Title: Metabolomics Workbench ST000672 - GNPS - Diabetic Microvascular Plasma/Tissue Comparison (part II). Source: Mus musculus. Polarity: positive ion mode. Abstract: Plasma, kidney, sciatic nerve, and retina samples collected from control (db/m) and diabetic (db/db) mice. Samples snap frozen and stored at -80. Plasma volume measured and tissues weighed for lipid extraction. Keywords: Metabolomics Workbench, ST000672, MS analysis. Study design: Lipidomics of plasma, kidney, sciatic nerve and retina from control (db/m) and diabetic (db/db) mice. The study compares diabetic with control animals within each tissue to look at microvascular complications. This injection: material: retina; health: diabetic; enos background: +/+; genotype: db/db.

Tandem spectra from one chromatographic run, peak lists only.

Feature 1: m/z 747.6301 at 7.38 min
184.0736, 4%
605.5497, 12%
606.5523, 100%

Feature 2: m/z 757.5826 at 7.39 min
184.0741, 7%
264.2669, 2%
558.5599, 1%
559.5624, 1%
574.4926, 1%
577.5721, 5%
606.5559, 2%
614.5557, 7%
615.5617, 6%
616.5654, 31%
698.4803, 2%
734.5630, 3%
735.5691, 4%
739.6275, 12%
757.5793, 100%

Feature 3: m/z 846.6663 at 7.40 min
184.0734, 11%
661.6111, 23%
763.5999, 3%
788.6155, 100%
846.6578, 30%

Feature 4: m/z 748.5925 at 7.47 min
184.0731, 5%
605.5490, 9%
606.5530, 15%
607.5568, 100%

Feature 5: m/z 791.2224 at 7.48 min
125.0003, 4%
184.0732, 100%
185.0762, 30%
186.0776, 14%

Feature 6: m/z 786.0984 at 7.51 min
184.0723, 100%
580.5291, 3%
602.5184, 6%
726.5062, 10%
762.5948, 8%
782.5636, 4%
783.5709, 3%
784.5814, 12%

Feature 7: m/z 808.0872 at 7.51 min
184.0731, 17%
185.0773, 3%
186.0781, 2%
504.3446, 13%
505.3489, 4%
506.3579, 11%
507.3578, 4%
605.5434, 3%
606.5499, 2%
665.4446, 2%
665.9541, 5%
666.2784, 2%
666.5896, 3%
767.4783, 2%
788.6132, 7%
789.6219, 3%
790.6509, 3%
808.0891, 100%

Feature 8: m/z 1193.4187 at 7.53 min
184.0735, 6%
627.5272, 4%
751.5262, 7%
788.6129, 81%
789.6135, 5%
810.5925, 100%
811.5983, 9%
1193.4017, 69%

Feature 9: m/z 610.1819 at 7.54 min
147.0661, 3%
221.0847, 13%
266.9992, 13%
281.0510, 13%
313.2739, 3%
326.9676, 3%
337.2757, 3%
355.0703, 66%
371.1024, 2%
400.9850, 8%
415.0359, 6%
489.0550, 3%
575.5037, 6%
577.1272, 3%
610.1831, 100%

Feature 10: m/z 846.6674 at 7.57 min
184.0734, 11%
661.6133, 5%
788.6141, 100%
846.6661, 21%

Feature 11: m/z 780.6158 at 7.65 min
294.3162, 4%
307.2992, 5%
389.3052, 100%
392.2926, 55%
512.3121, 9%
639.5701, 37%
762.5756, 5%

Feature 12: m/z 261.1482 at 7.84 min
54.9857, 3%
97.0634, 3%
98.9761, 100%
99.9783, 39%
102.1295, 11%
110.1056, 7%
140.0023, 50%
141.0095, 37%
141.0414, 19%
142.0801, 6%
158.9939, 6%
159.0321, 44%
160.0014, 18%
160.0334, 18%
177.0839, 28%
200.0588, 10%
201.0293, 34%
201.0655, 15%

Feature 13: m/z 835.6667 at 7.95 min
184.0730, 5%
652.5982, 11%
748.6246, 1%
776.5902, 19%
835.6578, 100%

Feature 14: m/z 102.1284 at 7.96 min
58.0686, 3%
60.0482, 60%
60.0841, 37%
102.1296, 100%

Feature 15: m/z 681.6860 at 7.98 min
88.1138, 11%
495.2628, 4%
496.2690, 13%
551.3214, 4%
552.3292, 15%
576.5601, 4%
576.5767, 4%
594.5750, 4%
607.3849, 5%
608.3960, 27%
664.4578, 100%
681.6876, 35%

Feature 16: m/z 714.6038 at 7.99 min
155.0105, 20%
283.2563, 12%
287.2467, 12%
295.2313, 24%
324.3245, 51%
343.2698, 7%
367.3556, 13%
369.3410, 64%
386.2750, 28%
415.3176, 14%
440.3634, 15%
551.4979, 58%
599.4799, 55%
599.5024, 69%
679.5182, 41%
697.4723, 100%

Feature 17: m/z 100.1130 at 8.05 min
53.0428, 4%
55.0576, 100%
58.0681, 5%
71.9557, 3%
83.0868, 98%
100.1137, 93%

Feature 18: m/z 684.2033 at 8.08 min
147.0666, 1%
207.0322, 2%
221.0845, 5%
266.9970, 2%
281.0514, 4%
295.1081, 1%
341.0181, 18%
355.0710, 11%
400.9822, 3%
429.0889, 28%
489.0598, 1%
684.2025, 100%

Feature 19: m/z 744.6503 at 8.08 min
55.0572, 1%
83.0873, 2%
100.1132, 24%
184.0742, 25%
339.2936, 1%
343.1975, 4%
344.1951, 3%
428.3296, 2%
430.3347, 4%
603.5433, 2%
629.5403, 1%
629.5590, 1%
643.5845, 1%
684.4604, 2%
684.4951, 3%
727.5388, 3%
742.2660, 2%
744.6434, 100%

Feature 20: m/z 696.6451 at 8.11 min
283.2629, 1%
309.2819, 1%
311.2944, 21%
408.2701, 1%
413.2680, 1%
579.5272, 2%
581.5436, 19%
597.5955, 2%
661.5568, 1%
678.6420, 3%
678.6713, 1%
694.4278, 1%
696.6472, 100%

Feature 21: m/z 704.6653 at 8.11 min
59.0636, 11%
184.0719, 2%
262.2514, 1%
313.2798, 2%
392.2891, 2%
563.5362, 1%
628.5706, 1%
628.6064, 4%
646.6063, 1%
646.6247, 1%
702.3314, 1%
702.4324, 1%
704.6644, 100%

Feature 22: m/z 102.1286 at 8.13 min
58.0684, 4%
60.0481, 57%
60.0850, 39%
74.0986, 2%
102.1297, 100%

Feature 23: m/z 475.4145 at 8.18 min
85.0720, 5%
88.1137, 5%
107.0480, 5%
149.0589, 38%
149.0682, 6%
163.1142, 17%
167.0706, 30%
251.0435, 8%
295.2010, 4%
307.1021, 39%
323.2325, 28%
324.2208, 23%
355.0742, 5%
363.1732, 67%
419.2333, 48%
419.3482, 100%
440.3736, 16%
475.4082, 8%

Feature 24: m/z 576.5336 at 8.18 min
89.0644, 1%
102.1292, 2%
123.1274, 1%
165.0904, 3%
186.1561, 2%
233.1864, 1%
367.2026, 2%
447.2581, 5%
500.3137, 1%
503.4608, 4%
559.2519, 1%
559.3829, 13%
576.5356, 100%

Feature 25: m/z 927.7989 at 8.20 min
508.3658, 18%
509.3606, 33%
537.3927, 82%
630.6194, 42%
632.6270, 16%
648.6227, 35%
810.5816, 16%
810.6816, 100%
811.6187, 18%
812.6060, 69%
813.6099, 40%
813.6492, 19%
814.6151, 36%
814.6654, 22%
828.6890, 38%
835.6769, 16%
867.6436, 24%
927.8000, 85%

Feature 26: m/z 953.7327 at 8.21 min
59.0606, 1%
59.0701, 1%
812.6061, 3%
836.6318, 1%
865.6625, 4%
866.6407, 5%
866.6782, 1%
893.5929, 6%
894.7007, 4%
895.7022, 9%
953.7314, 100%

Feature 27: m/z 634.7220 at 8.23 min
88.1133, 1%
250.2526, 2%
252.2659, 1%
262.2563, 2%
264.2689, 3%
265.2744, 1%
268.2551, 1%
268.2666, 1%
412.3577, 1%
616.5648, 1%
616.6009, 14%
617.3939, 1%
617.4263, 1%
617.6201, 1%
634.7211, 100%

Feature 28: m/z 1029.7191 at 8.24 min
184.0739, 5%
857.6361, 9%
981.6317, 9%
1018.7151, 100%
1019.7233, 6%
1029.7214, 26%

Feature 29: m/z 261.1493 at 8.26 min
54.9855, 4%
83.0044, 5%
98.9757, 100%
99.9790, 39%
140.0007, 52%
141.0071, 44%
141.0413, 24%
149.0224, 9%
158.9960, 16%
159.0302, 29%
159.9988, 6%
160.0421, 64%
200.0619, 7%
201.0716, 19%
201.0869, 7%
220.0671, 4%
226.1130, 11%

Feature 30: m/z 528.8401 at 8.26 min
367.1949, 100%
491.2639, 4%
507.3482, 33%
528.8386, 55%

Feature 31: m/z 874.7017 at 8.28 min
184.0724, 6%
689.6339, 100%
787.5973, 3%
816.6417, 99%

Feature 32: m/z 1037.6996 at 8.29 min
59.0632, 1%
550.3250, 6%
550.3468, 1%
690.4799, 10%
803.4967, 1%
803.5258, 1%
810.5959, 1%
835.6568, 3%
916.4904, 2%
961.6875, 1%
961.7115, 1%
1019.7130, 2%
1037.7061, 100%

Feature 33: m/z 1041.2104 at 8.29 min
835.6570, 5%
857.6389, 100%
858.6384, 41%
981.6339, 84%
982.6301, 50%
1041.2053, 10%

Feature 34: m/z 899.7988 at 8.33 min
88.1131, 4%
264.2681, 5%
614.6295, 3%
632.6304, 15%
650.6453, 3%
756.5399, 5%
757.5556, 5%
758.5554, 3%
792.5440, 2%
794.6844, 44%
812.6024, 7%
812.6504, 2%
812.6948, 23%
814.6365, 4%
816.6364, 3%
841.6479, 2%
896.9290, 2%
899.8022, 100%

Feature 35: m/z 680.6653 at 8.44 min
59.0631, 11%
381.3082, 1%
409.3309, 1%
495.2653, 5%
551.3293, 8%
604.6031, 5%
607.3906, 9%
622.6132, 3%
663.4539, 34%
680.6653, 100%

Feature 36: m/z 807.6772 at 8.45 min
59.0645, 7%
184.0733, 61%
185.0786, 9%
508.4250, 3%
747.5186, 3%
747.6045, 7%
748.5200, 4%
749.6325, 3%
790.6443, 5%
807.6743, 100%

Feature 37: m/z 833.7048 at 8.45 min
59.0635, 2%
184.0737, 12%
650.5172, 2%
654.6531, 1%
734.5517, 1%
773.5306, 1%
773.6080, 2%
774.5149, 3%
775.6284, 1%
810.5750, 1%
833.6999, 100%

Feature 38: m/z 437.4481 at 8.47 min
57.0694, 4%
59.0628, 7%
71.0873, 8%
88.1142, 71%
149.0243, 68%
150.0268, 40%
167.0374, 16%
256.9661, 5%
280.1553, 24%
295.1972, 5%
350.3407, 24%
354.2226, 27%
367.1841, 32%
368.1957, 9%
377.1817, 3%
386.7714, 12%
392.2911, 100%
437.4505, 67%

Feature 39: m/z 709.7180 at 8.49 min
59.0685, 1%
88.1121, 21%
264.2697, 3%
319.2197, 2%
319.2410, 1%
496.2727, 2%
551.3210, 2%
552.3306, 2%
604.5999, 15%
608.3776, 2%
615.5913, 2%
622.5948, 4%
650.5295, 6%
664.4498, 4%
674.6249, 2%
692.4940, 6%
692.6091, 1%
709.7103, 100%

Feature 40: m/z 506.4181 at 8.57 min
59.0624, 5%
60.0825, 3%
88.1135, 87%
100.1121, 3%
102.1255, 10%
116.1066, 15%
116.1429, 71%
198.2152, 3%
405.2247, 8%
453.2191, 9%
471.2038, 6%
471.2294, 8%
476.3019, 4%
476.3349, 4%
489.4816, 3%
506.4156, 100%

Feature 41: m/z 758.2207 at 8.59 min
147.0650, 2%
184.0730, 2%
207.0316, 1%
221.0843, 3%
266.9995, 1%
281.0506, 15%
295.1041, 1%
326.9660, 1%
341.0171, 7%
355.0698, 4%
415.0368, 4%
429.0887, 7%
474.9985, 1%
503.1064, 11%
741.1988, 1%
758.2197, 100%

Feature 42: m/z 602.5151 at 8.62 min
88.1131, 76%
177.1084, 4%
212.1163, 25%
413.2635, 2%
416.2529, 3%
417.2445, 2%
417.2537, 4%
417.2646, 3%
441.3768, 4%
507.1513, 3%
525.2267, 3%
528.4821, 8%
529.4807, 35%
537.2467, 4%
542.2916, 2%
587.5029, 3%
602.5159, 100%

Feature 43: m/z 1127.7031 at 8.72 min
859.6619, 2%
885.6613, 1%
885.6866, 1%
886.6701, 2%
983.6099, 1%
983.6486, 2%
983.6765, 1%
1010.6772, 3%
1042.7211, 16%
1068.7484, 3%
1069.6700, 1%
1069.7361, 16%
1127.6963, 100%

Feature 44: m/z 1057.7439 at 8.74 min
184.0737, 6%
885.6742, 7%
1009.6591, 9%
1046.7532, 100%
1047.7526, 6%
1057.7366, 36%

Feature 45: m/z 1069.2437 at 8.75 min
863.6893, 5%
885.6733, 100%
886.6686, 35%
1009.6629, 85%
1010.6622, 45%
1069.2397, 32%

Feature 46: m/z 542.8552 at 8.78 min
367.1940, 100%
535.3807, 28%
542.8547, 51%

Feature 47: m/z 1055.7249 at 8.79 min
184.0737, 5%
859.6550, 10%
885.6765, 9%
886.6577, 4%
970.7215, 8%
983.6418, 14%
996.7085, 3%
997.7421, 23%
997.7722, 6%
1009.6369, 4%
1009.6734, 11%
1040.7075, 5%
1041.7061, 12%
1042.7186, 100%
1043.6985, 4%
1043.7513, 4%
1046.7533, 68%
1047.7606, 64%

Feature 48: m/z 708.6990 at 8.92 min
59.0632, 9%
184.0730, 1%
264.2703, 1%
367.1971, 1%
407.3144, 1%
409.3309, 8%
411.3443, 2%
435.3463, 2%
437.3564, 2%
465.3938, 1%
575.4979, 2%
603.5343, 7%
607.3868, 1%
632.6324, 3%
650.6483, 1%
663.4509, 2%
673.5389, 1%
708.6951, 100%

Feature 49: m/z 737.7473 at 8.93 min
88.1129, 20%
179.0014, 6%
184.0724, 14%
185.0769, 6%
186.0770, 4%
431.2837, 6%
432.2829, 10%
579.5322, 17%
632.6385, 15%
650.6439, 7%
677.4670, 4%
684.5667, 7%
702.5735, 45%
718.5123, 2%
720.5081, 9%
720.5494, 3%
720.5866, 14%
737.7480, 100%

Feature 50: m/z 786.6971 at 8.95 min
88.1134, 10%
184.0727, 55%
603.5270, 4%
645.4764, 4%
699.6117, 3%
727.5068, 6%
784.0767, 3%
786.6974, 100%

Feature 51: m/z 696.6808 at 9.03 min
264.2644, 2%
282.2771, 2%
300.2882, 2%
310.3050, 3%
346.3237, 3%
397.3329, 6%
423.3404, 5%
423.3617, 2%
425.3669, 2%
577.5141, 6%
579.5272, 2%
581.5430, 30%
660.6514, 4%
660.6808, 2%
678.6743, 45%
679.4191, 2%
696.6825, 100%

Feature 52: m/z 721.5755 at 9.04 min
59.0646, 1%
184.0736, 2%
313.1358, 1%
347.2996, 1%
397.2755, 11%
451.2221, 2%
580.5386, 4%
606.5511, 5%
704.5153, 1%
719.1957, 1%
719.2525, 1%
721.5728, 100%

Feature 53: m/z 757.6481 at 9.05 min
59.0640, 5%
100.1132, 8%
146.9829, 4%
184.0728, 5%
484.3879, 2%
552.5033, 10%
573.4871, 2%
574.4891, 18%
697.4769, 3%
697.4981, 3%
697.5929, 6%
698.4815, 29%
757.6458, 100%

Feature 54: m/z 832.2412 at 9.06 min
147.0665, 1%
184.0712, 5%
221.0830, 3%
266.9974, 2%
281.0535, 8%
341.0231, 1%
355.0714, 19%
415.0316, 2%
429.0850, 3%
503.1137, 3%
577.1331, 2%
649.5301, 1%
690.6422, 2%
691.6514, 3%
745.6022, 2%
773.5068, 4%
774.5927, 3%
832.2394, 100%

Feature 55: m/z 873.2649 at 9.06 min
59.0635, 3%
184.0726, 8%
184.0878, 2%
185.0756, 2%
368.2016, 1%
409.3864, 3%
550.3262, 2%
579.5566, 1%
599.4488, 3%
688.6262, 1%
688.6448, 1%
720.5039, 8%
720.5666, 1%
756.5329, 1%
785.5786, 1%
786.5892, 23%
856.5635, 1%
873.2655, 100%

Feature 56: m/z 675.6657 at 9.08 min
360.3511, 20%
640.6263, 100%
675.6630, 12%

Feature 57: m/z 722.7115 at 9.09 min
59.0630, 11%
423.3466, 30%
451.3689, 9%
463.3893, 5%
465.3944, 7%
479.4107, 9%
535.4712, 5%
579.5257, 5%
581.5284, 6%
603.5305, 34%
607.5556, 32%
646.6518, 7%
680.6327, 8%
687.6837, 5%
704.6911, 20%
705.5087, 11%
705.5981, 5%
722.7115, 100%

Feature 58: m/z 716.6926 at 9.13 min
59.0631, 19%
184.0717, 1%
601.5220, 1%
609.2549, 1%
716.6913, 100%

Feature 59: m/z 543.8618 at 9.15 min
367.1942, 100%
368.1960, 5%
537.3936, 25%
543.8616, 51%

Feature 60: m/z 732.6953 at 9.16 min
74.0979, 1%
88.1133, 11%
184.0729, 25%
337.2463, 1%
547.3411, 2%
591.5627, 1%
715.5106, 1%
732.6945, 100%

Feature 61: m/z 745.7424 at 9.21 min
88.0770, 2%
88.1136, 45%
184.0710, 2%
745.7402, 100%

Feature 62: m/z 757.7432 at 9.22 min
83.0870, 2%
100.1135, 29%
337.2437, 5%
338.2455, 3%
574.4867, 1%
697.5878, 12%
698.4808, 2%
757.7444, 100%

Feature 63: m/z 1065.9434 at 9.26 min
149.0224, 15%
167.0319, 4%
261.1490, 4%
279.1587, 10%
360.3482, 6%
391.2838, 100%
640.6230, 84%
658.6362, 4%
675.6608, 16%

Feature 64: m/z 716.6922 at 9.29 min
59.0629, 19%
88.1128, 1%
184.0727, 1%
601.5129, 1%
609.2456, 1%
609.2699, 1%
714.4133, 1%
716.6929, 100%

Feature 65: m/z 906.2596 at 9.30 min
207.0329, 1%
221.0844, 3%
266.9984, 1%
281.0503, 3%
295.1000, 1%
341.0174, 5%
355.0692, 11%
369.1170, 1%
415.0343, 1%
429.0865, 16%
489.0592, 1%
503.1043, 2%
577.1234, 1%
889.2273, 1%
906.2562, 100%

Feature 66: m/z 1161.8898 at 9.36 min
1074.7853, 100%
1161.8943, 12%

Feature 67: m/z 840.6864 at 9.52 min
197.0782, 6%
449.3609, 7%
543.4379, 6%
545.4516, 8%
551.5066, 6%
569.4555, 9%
573.4849, 6%
595.4747, 6%
655.5645, 100%
699.5325, 9%
725.5443, 7%
762.5109, 7%
763.5084, 57%
775.5413, 35%
781.5582, 9%
782.5712, 24%
793.5505, 30%
823.6809, 8%

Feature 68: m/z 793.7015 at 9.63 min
184.0727, 3%
548.4832, 4%
550.4679, 5%
651.5384, 4%
652.5373, 100%
735.5645, 15%
793.7012, 58%

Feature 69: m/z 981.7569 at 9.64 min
291.2309, 6%
655.4916, 5%
656.4973, 8%
964.7305, 100%
981.7607, 54%

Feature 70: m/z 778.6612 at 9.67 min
221.0479, 18%
237.0445, 5%
461.2932, 7%
473.3281, 27%
479.4098, 4%
491.3393, 5%
493.4246, 8%
505.4272, 4%
507.4396, 86%
519.4393, 18%
521.4545, 25%
533.4548, 15%
535.4689, 39%
547.4724, 16%
637.5519, 4%
725.6097, 10%
743.6180, 100%
761.6326, 15%

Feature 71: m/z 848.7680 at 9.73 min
88.1138, 13%
100.1133, 4%
184.0738, 12%
620.4725, 4%
663.6256, 6%
760.5790, 12%
761.5891, 90%
790.6185, 7%
830.7881, 4%
848.7664, 100%

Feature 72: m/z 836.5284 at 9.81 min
88.1130, 10%
184.0731, 15%
651.5300, 100%
695.4992, 19%
735.5690, 7%
836.5294, 81%

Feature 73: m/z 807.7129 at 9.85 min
59.0628, 2%
184.0723, 42%
185.0775, 5%
508.4433, 2%
522.4449, 2%
535.4706, 9%
536.4709, 15%
548.4673, 3%
562.4829, 2%
564.5093, 2%
720.5446, 2%
722.4870, 2%
772.6580, 3%
807.7181, 100%

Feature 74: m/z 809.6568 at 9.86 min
146.1527, 1%
184.0729, 5%
184.0916, 1%
185.0744, 1%
555.4335, 1%
581.5298, 1%
604.5394, 1%
626.5187, 1%
626.5775, 2%
652.5345, 1%
655.5538, 1%
711.6193, 2%
750.5106, 2%
750.5685, 3%
758.5347, 1%
758.5914, 1%
774.6295, 2%
809.6607, 100%
